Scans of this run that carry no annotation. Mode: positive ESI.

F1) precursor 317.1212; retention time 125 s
|m/z|intensity|
|---|---|
|317.1195|100|
|299.1607|2|
|127.0863|2|
|180.0374|2|
|178.1229|2|
|285.1451|2|
|179.0345|1|
|110.0599|1|
|125.0598|1|
|107.0854|1|
|154.0862|1|
|111.0445|1|
|215.1057|1|
|163.0760|1|
|152.0703|1|
|124.0757|1|
|299.1275|1|
|167.0701|1|
|151.0749|1|
|98.0598|1|
|208.0970|1|
|140.0713|1|
|93.0697|1|
|147.0801|1|
|149.0966|1|
|126.0550|1|
|105.0698|1|
|134.0599|1|

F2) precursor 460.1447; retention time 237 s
|m/z|intensity|
|---|---|
|460.1427|100|
|407.1358|37|
|425.1499|34|
|347.1132|28|
|361.1285|28|
|379.1416|28|
|301.1076|22|
|397.1576|20|
|447.3480|20|
|393.1211|19|
|343.1175|18|
|389.1190|17|
|259.0963|17|
|365.1260|16|
|333.0970|16|
|273.1127|16|
|319.1177|15|
|375.1074|15|
|287.0922|15|
|217.0866|15|
|329.1022|15|
|443.1588|13|
|305.1029|13|
|442.1600|13|
|397.1117|12|
|379.1012|12|
|205.0867|12|
|333.1348|12|

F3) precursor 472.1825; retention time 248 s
|m/z|intensity|
|---|---|
|437.1481|100|
|419.1318|79|
|472.1870|75|
|391.1436|68|
|111.0443|62|
|405.1211|61|
|377.1249|60|
|455.1628|55|
|373.1285|53|
|359.1131|51|
|409.1579|48|
|331.1179|46|
|187.0602|44|
|345.1346|44|
|387.1053|43|
|169.0500|40|
|127.0397|39|
|313.1066|38|
|155.0343|37|
|299.0919|36|
|229.0863|36|
|423.1303|35|
|401.1225|34|
|227.1070|34|
|447.3473|33|
|243.1018|33|
|363.1075|32|
|241.1222|32|

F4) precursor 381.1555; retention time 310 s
|m/z|intensity|
|---|---|
|381.1575|100|
|349.1388|60|
|363.1446|48|
|303.1245|39|
|215.1068|37|
|257.1167|37|
|285.1125|35|
|345.1335|35|
|243.1011|34|
|229.1220|33|
|317.1399|33|
|321.1402|29|
|173.0965|28|
|331.1206|28|
|289.1119|27|
|271.1317|26|
|335.1512|25|
|201.0915|25|
|199.1120|24|
|275.1288|24|
|271.0982|24|
|197.0970|24|
|364.1412|23|
|157.1012|23|
|159.0806|22|
|349.1770|21|
|185.0968|21|
|229.0865|21|

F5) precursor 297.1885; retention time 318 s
|m/z|intensity|
|---|---|
|297.1890|100|
|219.1020|21|
|191.1070|19|
|109.1013|18|
|279.1235|15|
|159.0808|14|
|233.1174|14|
|177.0914|13|
|265.1058|13|
|198.1208|12|
|191.0703|11|
|205.0852|11|
|95.0856|11|
|205.1226|11|
|173.0965|10|
|163.0755|10|
|119.0859|10|
|201.0916|9|
|107.0857|9|
|81.0701|9|
|123.0806|9|
|251.1271|9|
|237.1674|9|
|237.1139|9|
|247.0963|8|
|121.1013|8|
|145.1014|8|
|133.1012|8|

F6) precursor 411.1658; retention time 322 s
|m/z|intensity|
|---|---|
|411.1684|100|
|379.1469|58|
|315.1229|56|
|393.1555|53|
|333.1353|49|
|287.1281|48|
|361.1304|47|
|273.1131|44|
|227.1073|43|
|269.1181|41|
|347.1564|39|
|375.1449|39|
|301.1085|36|
|394.1520|36|
|199.1124|35|
|255.1022|34|
|173.0962|32|
|245.1178|32|
|297.1118|31|
|343.1172|31|
|329.1392|31|
|231.1022|30|
|185.0964|30|
|203.1073|29|
|319.1212|29|
|241.1234|29|
|213.0913|28|
|259.1325|28|

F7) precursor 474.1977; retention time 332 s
|m/z|intensity|
|---|---|
|379.1403|100|
|407.1326|93|
|439.1582|81|
|361.1284|80|
|347.1129|69|
|389.1201|68|
|333.1339|65|
|301.1074|63|
|393.1586|57|
|421.1425|56|
|425.1469|55|
|319.1180|54|
|365.1225|53|
|329.1021|49|
|273.1123|49|
|447.3480|49|
|375.1468|46|
|231.1015|44|
|343.1188|44|
|315.1224|42|
|259.0954|42|
|255.1019|39|
|243.1031|39|
|343.1490|38|
|245.1170|38|
|213.0919|38|
|287.0919|38|
|189.0916|37|

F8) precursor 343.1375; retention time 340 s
|m/z|intensity|
|---|---|
|343.1338|100|
|205.1227|25|
|205.0865|20|
|247.0959|19|
|233.1174|19|
|251.0900|18|
|233.0812|18|
|219.1015|17|
|265.1055|17|
|251.1293|17|
|177.0911|16|
|165.0909|15|
|163.0757|15|
|191.1065|15|
|135.0806|14|
|187.1121|13|
|107.0856|13|
|187.0760|13|
|293.0995|13|
|147.0806|12|
|191.0711|11|
|133.1012|11|
|159.0806|11|
|189.0913|11|
|161.0966|11|
|145.1015|10|
|201.0903|10|
|247.1330|10|

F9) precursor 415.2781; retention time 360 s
|m/z|intensity|
|---|---|
|89.0600|100|
|133.0862|70|
|231.1017|60|
|217.0872|54|
|203.1066|52|
|259.0964|46|
|319.1183|44|
|305.1029|43|
|380.1378|43|
|291.1227|43|
|123.0803|42|
|320.1195|41|
|245.1171|41|
|241.1238|39|
|380.1832|39|
|287.0923|38|
|366.1210|37|
|245.0818|37|
|215.1078|37|
|337.1254|37|
|366.1666|37|
|362.1700|36|
|348.1167|36|
|173.0959|36|
|227.1077|36|
|163.0758|35|
|161.0964|34|
|147.0807|34|

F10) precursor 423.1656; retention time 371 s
|m/z|intensity|
|---|---|
|423.1683|100|
|345.1344|25|
|285.1127|24|
|391.1377|24|
|299.1279|23|
|327.1234|21|
|257.1169|21|
|239.1086|18|
|229.1230|18|
|211.1130|17|
|253.1237|17|
|405.1470|16|
|345.1715|16|
|225.0925|16|
|327.1601|15|
|267.1034|15|
|331.1173|15|
|373.1270|15|
|243.1021|15|
|245.1168|15|
|313.1383|14|
|363.1440|14|
|215.1066|14|
|227.1063|14|
|157.1017|14|
|199.1123|14|
|267.1378|14|
|173.0959|14|

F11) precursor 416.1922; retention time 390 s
|m/z|intensity|
|---|---|
|321.1334|100|
|367.1389|100|
|349.1286|89|
|381.1542|82|
|289.1071|75|
|149.0599|72|
|261.1124|62|
|307.1176|60|
|303.1230|59|
|243.1021|58|
|339.1447|52|
|247.0967|48|
|121.0648|47|
|275.1279|47|
|271.0969|46|
|213.1109|42|
|293.1381|40|
|335.1491|40|
|297.0462|40|
|335.1117|39|
|229.0871|38|
|317.1017|37|
|233.1180|36|
|279.1227|36|
|349.1652|36|
|353.1606|35|
|303.1594|35|
|215.1076|35|

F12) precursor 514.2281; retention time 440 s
|m/z|intensity|
|---|---|
|447.1601|100|
|465.1789|60|
|387.1440|58|
|341.1380|56|
|327.1222|46|
|299.1278|45|
|419.1699|44|
|405.1523|41|
|359.1486|40|
|447.3447|39|
|401.1575|38|
|369.1307|36|
|433.1475|36|
|257.1175|36|
|95.0491|36|
|285.1121|35|
|355.1177|34|
|369.1730|34|
|345.1327|33|
|167.0704|32|
|309.1120|32|
|313.1427|32|
|429.1524|32|
|281.1168|31|
|415.1371|31|
|119.0857|31|
|437.1796|30|
|189.0913|30|

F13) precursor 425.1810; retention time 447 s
|m/z|intensity|
|---|---|
|425.1843|100|
|287.1280|49|
|315.1227|49|
|227.1073|38|
|255.1016|36|
|347.1494|35|
|375.1427|34|
|333.1335|33|
|273.1123|31|
|245.1175|29|
|269.1175|28|
|109.0651|27|
|241.1239|26|
|203.1064|25|
|297.1114|24|
|185.0960|24|
|199.1120|23|
|301.1436|23|
|329.1406|22|
|161.0961|22|
|171.1169|22|
|119.0857|22|
|133.1013|22|
|259.1319|22|
|329.1751|22|
|157.1019|21|
|105.0697|21|
|213.0913|21|

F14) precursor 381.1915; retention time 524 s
|m/z|intensity|
|---|---|
|381.1947|100|
|243.1383|69|
|271.1327|64|
|289.1434|62|
|229.1223|59|
|215.1069|57|
|331.1538|53|
|321.1702|53|
|349.1645|51|
|303.1591|51|
|225.1281|48|
|257.1177|46|
|173.0962|45|
|145.1013|40|
|201.1276|40|
|109.0647|40|
|119.0858|40|
|101.0598|39|
|159.1167|38|
|261.1487|38|
|243.1020|38|
|93.0700|37|
|133.1015|37|
|107.0855|36|
|187.1118|36|
|285.1490|36|
|229.0865|35|
|159.0805|34|

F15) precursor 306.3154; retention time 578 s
|m/z|intensity|
|---|---|
|306.3169|100|
|95.0856|2|
|109.1013|2|
|125.1075|2|
|81.0701|1|
|123.1169|1|
|97.0286|1|
|137.1326|1|
|257.1387|1|
|83.0857|1|

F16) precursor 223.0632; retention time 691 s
|m/z|intensity|
|---|---|
|223.0635|100|
|87.6980|18|
|115.5971|17|
|165.3186|16|
|114.2443|16|
|109.1792|16|
|86.6862|15|

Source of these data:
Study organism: Coral reef
Preparation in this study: Solid-phase extraction of dissolved organic matter from seawater incubations; LC-MS/MS on Q Exactive; feature-based molecular networking with MZmine2.
Sample: setting: coral reef, Mo'orea (mesocosm incubation); material: seawater exudate (dissolved organic matter)
Data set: IIN - Coral Reef Metabolites Moorea
Accession: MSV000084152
